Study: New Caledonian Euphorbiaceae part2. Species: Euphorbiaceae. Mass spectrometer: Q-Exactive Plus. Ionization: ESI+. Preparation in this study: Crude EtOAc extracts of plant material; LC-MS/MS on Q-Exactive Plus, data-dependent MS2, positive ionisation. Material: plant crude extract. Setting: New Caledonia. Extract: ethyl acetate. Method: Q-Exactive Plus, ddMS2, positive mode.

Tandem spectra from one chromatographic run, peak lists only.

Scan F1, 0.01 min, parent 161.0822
161.0825: 1.000
120.0559: 0.937
93.0451: 0.570
68.0500: 0.304
119.0605: 0.238
96.0449: 0.228
121.0638: 0.120
95.0609: 0.116
134.0714: 0.096
108.0559: 0.095
69.0452: 0.080
105.0702: 0.074
92.0500: 0.069
79.0295: 0.069
111.0551: 0.056
133.1009: 0.056
115.0770: 0.054
51.9132: 0.050

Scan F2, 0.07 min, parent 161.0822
161.0824: 1.000
120.0558: 0.746
93.0451: 0.688
68.0501: 0.416
121.0638: 0.326
134.0714: 0.211
119.0606: 0.210
95.0608: 0.169
96.0451: 0.157
79.0295: 0.100
119.0855: 0.094
105.0701: 0.070
54.0346: 0.067
66.0345: 0.055
69.0454: 0.049

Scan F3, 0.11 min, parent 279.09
149.0233: 1.000
279.0932: 0.269
219.0576: 0.058
241.9512: 0.044
257.2398: 0.040

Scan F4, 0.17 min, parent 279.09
149.0234: 1.000
279.0931: 0.267
219.0570: 0.068
71.0858: 0.046
116.0812: 0.045
98.9474: 0.039
72.0891: 0.034

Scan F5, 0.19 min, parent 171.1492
89.0714: 1.000
72.0450: 0.760
171.1491: 0.676
83.0858: 0.193
61.8935: 0.046

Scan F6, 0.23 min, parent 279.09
149.0233: 1.000
279.0937: 0.214
219.0572: 0.054
57.0707: 0.044
227.9088: 0.033
233.7428: 0.033
140.0479: 0.030

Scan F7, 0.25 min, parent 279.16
149.0234: 1.000
57.0705: 0.046
150.0267: 0.030
108.0772: 0.028

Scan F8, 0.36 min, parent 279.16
149.0233: 1.000
227.1112: 0.033
68.0337: 0.033
84.8770: 0.031

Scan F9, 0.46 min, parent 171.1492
89.0714: 1.000
171.1491: 0.821
63.9558: 0.791
72.0450: 0.744
83.0860: 0.099

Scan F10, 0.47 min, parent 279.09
149.0234: 1.000
279.0929: 0.217
71.0859: 0.048
57.0705: 0.048
150.0265: 0.037
182.2092: 0.036
73.9738: 0.036
68.0137: 0.033
126.0447: 0.032
131.9658: 0.031

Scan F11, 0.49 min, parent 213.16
88.0762: 1.000
64.2123: 0.756
64.2087: 0.170
82.5170: 0.057
58.5214: 0.051

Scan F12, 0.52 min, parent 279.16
149.0233: 1.000
71.0864: 0.046
57.0706: 0.038
179.8266: 0.032

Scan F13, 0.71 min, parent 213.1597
88.0762: 1.000
145.9688: 0.066
85.8793: 0.065
213.1607: 0.064
83.0860: 0.054

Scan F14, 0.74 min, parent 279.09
149.0233: 1.000
279.0929: 0.224
57.8925: 0.034
152.9130: 0.034
145.0845: 0.034

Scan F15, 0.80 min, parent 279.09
149.0233: 1.000
64.2287: 0.551
279.0931: 0.272
96.7675: 0.072
180.6939: 0.047
270.5049: 0.045

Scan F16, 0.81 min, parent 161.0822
161.0822: 1.000
120.0558: 0.781
93.0452: 0.538
121.0638: 0.404
68.0501: 0.310
134.0714: 0.195
79.0296: 0.184
96.0448: 0.178
119.0606: 0.145
95.0608: 0.138
54.0346: 0.084
92.0499: 0.073
111.0556: 0.064
69.0453: 0.060
67.0297: 0.058
108.0559: 0.055
107.0607: 0.051
66.0344: 0.041
133.0636: 0.039
105.0702: 0.034
136.0506: 0.031
135.0667: 0.031
80.0374: 0.030
94.0405: 0.029
105.0451: 0.027
94.0534: 0.027
81.0452: 0.025
80.0500: 0.025
78.0344: 0.024
52.0189: 0.022
144.0557: 0.022
119.0852: 0.022
57.0455: 0.020
138.0666: 0.019
132.0558: 0.019
146.0590: 0.018

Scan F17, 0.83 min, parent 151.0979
111.0792: 1.000
151.0975: 1.000
67.0296: 0.557
69.0453: 0.420
68.0329: 0.352
110.0715: 0.349
68.0500: 0.164
69.9928: 0.157
124.0869: 0.126
110.0836: 0.093
109.0772: 0.091
83.0607: 0.066
122.0714: 0.065
134.0710: 0.061
68.0265: 0.058
59.0609: 0.045
109.0643: 0.036
81.0450: 0.032
127.0503: 0.032
97.0762: 0.032
108.0681: 0.031
95.0858: 0.031
84.0560: 0.029
110.0462: 0.029
112.0826: 0.028
93.0701: 0.027

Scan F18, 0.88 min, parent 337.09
225.8858: 1.000
61.0113: 0.479
208.8838: 0.455
62.0192: 0.424
150.9510: 0.418
207.8753: 0.231
178.9464: 0.183
248.8783: 0.127
276.8725: 0.112
190.9463: 0.111
220.8837: 0.108
221.8911: 0.107
195.8750: 0.095
72.9375: 0.086
168.9619: 0.085
192.9629: 0.083
196.9562: 0.082
190.8727: 0.081
191.8811: 0.068
134.9559: 0.066
247.8704: 0.065
213.8865: 0.064
90.9477: 0.060
209.8918: 0.054
97.0168: 0.051
205.9827: 0.049

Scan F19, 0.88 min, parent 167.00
157.0109: 1.000
134.9198: 0.994
142.9669: 0.500
79.0217: 0.485
61.0113: 0.297
152.9303: 0.265
139.0002: 0.185
78.0140: 0.179
116.9094: 0.167
141.0160: 0.161
90.9481: 0.154
143.9669: 0.142
150.9511: 0.124
114.9863: 0.111
115.9643: 0.106
71.9299: 0.101
62.9906: 0.093
72.9376: 0.087
115.9843: 0.082
117.9598: 0.069
62.0192: 0.067
89.9402: 0.060
88.9529: 0.057
102.9481: 0.054
134.9561: 0.053
149.0232: 0.051
120.0813: 0.049
124.9897: 0.047
123.0058: 0.044
125.0826: 0.041
149.9430: 0.040
132.9248: 0.037
123.9916: 0.036
107.0857: 0.036
83.9302: 0.031
87.9069: 0.029

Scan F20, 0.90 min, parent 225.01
62.0191: 1.000
165.0066: 0.758
137.0117: 0.237
71.9299: 0.175
61.0113: 0.150
146.9958: 0.133
90.9481: 0.131
55.9351: 0.126
72.9377: 0.112
118.9250: 0.110
166.0079: 0.095
150.9510: 0.089
183.0169: 0.079
64.0150: 0.075
155.0221: 0.070
105.9175: 0.068
178.9454: 0.066
134.9565: 0.064
155.9747: 0.055
63.0224: 0.052
119.0013: 0.050
151.9592: 0.045
196.9562: 0.043
89.9403: 0.042
179.9551: 0.042
87.9069: 0.039
165.0546: 0.038
136.9354: 0.034
133.9484: 0.031
177.9563: 0.030
135.9275: 0.029
134.9198: 0.025
118.9426: 0.024

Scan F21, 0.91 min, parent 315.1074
135.0440: 1.000
85.0288: 0.819
107.0494: 0.752
79.0547: 0.368
97.0287: 0.198
69.0340: 0.186
127.0390: 0.175
91.0546: 0.094
153.0547: 0.088
109.0285: 0.078
61.0291: 0.077
99.0444: 0.061
81.0340: 0.060
145.0496: 0.056
136.0470: 0.053
87.0446: 0.049
57.0342: 0.044
91.0392: 0.040
95.0494: 0.037
73.0290: 0.032
108.0526: 0.025
119.0490: 0.024
86.0319: 0.020

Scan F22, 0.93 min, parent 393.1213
79.0218: 1.000
149.0236: 0.313
150.0271: 0.167
135.0442: 0.142
230.0423: 0.074
85.0287: 0.066
63.9985: 0.037
57.0706: 0.034
71.0860: 0.029
151.0284: 0.028
107.0495: 0.025

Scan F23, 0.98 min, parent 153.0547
107.0494: 1.000
79.0547: 0.331
135.0440: 0.193
153.0545: 0.145
108.0526: 0.049

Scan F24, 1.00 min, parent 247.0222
186.9276: 1.000
168.9171: 0.621
185.9644: 0.508
167.9537: 0.374
134.9196: 0.144
149.9433: 0.087
79.0218: 0.080
61.0113: 0.067
186.9660: 0.058
150.9508: 0.056
187.9297: 0.053
171.9043: 0.052
224.9270: 0.052
187.0014: 0.050
152.9301: 0.025
153.8939: 0.024
137.9435: 0.023
89.9402: 0.021
185.0056: 0.021

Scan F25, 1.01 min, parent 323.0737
185.0419: 1.000
228.9287: 0.438
246.9395: 0.379
263.9404: 0.377
161.0210: 0.228
245.9310: 0.213
323.0716: 0.084
61.0111: 0.068
79.0220: 0.064
244.9722: 0.056
212.8971: 0.054
163.1696: 0.053
123.0606: 0.052
62.0188: 0.046

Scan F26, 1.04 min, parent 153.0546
107.0494: 1.000
79.0547: 0.349
135.0440: 0.213
153.0545: 0.182
108.0527: 0.050

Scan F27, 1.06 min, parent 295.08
234.9880: 1.000
163.0388: 0.647
193.0495: 0.227
225.8856: 0.188
216.9778: 0.143
189.0549: 0.065
79.0217: 0.062
195.8751: 0.061
103.0391: 0.035
235.9887: 0.034
213.8844: 0.034
177.0546: 0.033
175.0390: 0.032
217.0499: 0.032
174.9843: 0.031
73.0287: 0.030
61.0111: 0.029
161.0584: 0.023
164.0417: 0.023

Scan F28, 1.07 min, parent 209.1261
209.1260: 1.000
203.9380: 0.882
185.9277: 0.503
81.0704: 0.348
145.0682: 0.218
186.9264: 0.195
185.9638: 0.190
167.9537: 0.161
134.9200: 0.150
184.9691: 0.142
79.0549: 0.060
149.0600: 0.047
107.0859: 0.043
61.0113: 0.041
168.9161: 0.041
174.9842: 0.038
190.9319: 0.038
204.9383: 0.036
79.0218: 0.033
55.9351: 0.030
93.0700: 0.029
149.9429: 0.029
151.1129: 0.029
150.9513: 0.027
127.0575: 0.027

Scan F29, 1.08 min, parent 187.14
114.0915: 1.000
142.9503: 0.110
55.9351: 0.106
105.9351: 0.080
163.9401: 0.077
79.0217: 0.069
128.9510: 0.063
88.0220: 0.060
118.9429: 0.051
135.9451: 0.040
123.9454: 0.034
115.0950: 0.034
90.9480: 0.034
113.9637: 0.029
131.1176: 0.026
61.0112: 0.025
146.9612: 0.024
181.9510: 0.020
136.9531: 0.020

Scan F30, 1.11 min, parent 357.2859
227.1751: 1.000
114.0915: 0.978
244.2017: 0.561
357.2856: 0.515
340.2585: 0.329
131.1178: 0.308
209.1647: 0.255
96.0811: 0.154
339.2754: 0.139
322.2488: 0.123
226.1916: 0.109
228.1788: 0.054
341.2620: 0.044
113.1076: 0.042
64.9236: 0.038
115.0949: 0.037
245.2051: 0.031
228.1586: 0.023

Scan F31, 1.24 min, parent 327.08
327.0836: 1.000
174.0287: 0.619
175.0365: 0.181
132.0547: 0.181
176.0444: 0.118
177.0520: 0.053
89.0601: 0.049
173.0202: 0.021

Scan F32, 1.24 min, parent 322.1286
151.0390: 1.000
123.0442: 0.918
79.0548: 0.535
91.0546: 0.290
133.0284: 0.173
149.0234: 0.140
95.0496: 0.118
183.0809: 0.106
269.0816: 0.043
152.0426: 0.034
124.0472: 0.023
222.0118: 0.023
275.0560: 0.020

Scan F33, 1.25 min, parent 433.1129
107.0494: 1.000
309.0754: 0.353
165.0181: 0.344
231.0286: 0.338
219.0288: 0.286
177.0182: 0.282
281.0807: 0.279
267.0650: 0.236
239.0701: 0.165
183.0286: 0.156
173.0232: 0.149
261.0394: 0.136
139.0387: 0.130
215.0336: 0.121
249.0390: 0.121
191.0335: 0.113
301.0703: 0.112
85.0289: 0.105
233.0439: 0.080
205.0505: 0.079
103.0392: 0.079
323.0907: 0.078
255.0655: 0.076
337.0699: 0.065
179.0339: 0.061
243.0288: 0.058
283.0602: 0.057
189.0186: 0.056
193.0492: 0.055
351.0869: 0.052
253.0861: 0.047
367.0808: 0.044
195.0296: 0.043
310.0785: 0.041
295.0602: 0.040
271.0595: 0.039

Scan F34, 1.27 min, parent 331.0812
107.0494: 1.000
195.0287: 0.958
257.0808: 0.489
239.0701: 0.334
191.0340: 0.264
285.0755: 0.225
173.0229: 0.180
267.0647: 0.156
313.0710: 0.140
151.0389: 0.102
135.0439: 0.071
177.0184: 0.071
163.0387: 0.063
196.0323: 0.031
85.0287: 0.028
65.8987: 0.027
108.0529: 0.026
114.0915: 0.026
61.0111: 0.024
258.0835: 0.023
286.0772: 0.021

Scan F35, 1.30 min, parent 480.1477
331.0995: 1.000
145.0259: 0.690
64.0241: 0.445
480.1494: 0.237
64.0278: 0.081
332.1029: 0.075
358.1109: 0.072
425.1424: 0.047
185.0419: 0.045
85.0290: 0.039
453.1329: 0.038
285.7806: 0.031

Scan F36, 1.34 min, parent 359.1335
155.0700: 1.000
109.0286: 0.330
137.0599: 0.326
85.0288: 0.287
119.0492: 0.192
127.0391: 0.131
65.9007: 0.099
65.8976: 0.097
187.0600: 0.069
156.0745: 0.067
69.0339: 0.055
65.8902: 0.050

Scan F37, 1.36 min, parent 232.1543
114.0915: 1.000
214.1435: 0.262
132.1018: 0.181
96.0808: 0.050
55.0548: 0.045
115.0950: 0.045
101.0599: 0.039
69.0704: 0.036
215.1469: 0.035
115.0755: 0.034
83.0494: 0.026

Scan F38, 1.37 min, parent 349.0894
185.0424: 1.000
187.0371: 0.268
234.9900: 0.197
144.9999: 0.112

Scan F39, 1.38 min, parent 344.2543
114.0915: 1.000
227.1752: 0.328
131.1179: 0.180
326.2434: 0.156
228.1592: 0.132
244.2017: 0.125
327.2256: 0.089
89.0602: 0.082
96.0811: 0.069
214.1433: 0.034
133.0859: 0.029
115.0949: 0.024
79.0216: 0.023
228.1791: 0.020

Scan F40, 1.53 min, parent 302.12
62.0191: 1.000
114.0915: 0.708
115.0950: 0.451
223.9432: 0.170
182.0811: 0.139
161.9433: 0.121
71.9296: 0.067
179.9537: 0.066
134.9197: 0.053
151.9595: 0.046
85.0287: 0.046
228.1788: 0.039
97.0289: 0.038
105.9173: 0.038
206.0807: 0.037
72.9375: 0.037
90.9474: 0.037
140.0710: 0.037
54.9861: 0.029
116.9091: 0.028
128.1074: 0.028
196.7834: 0.025
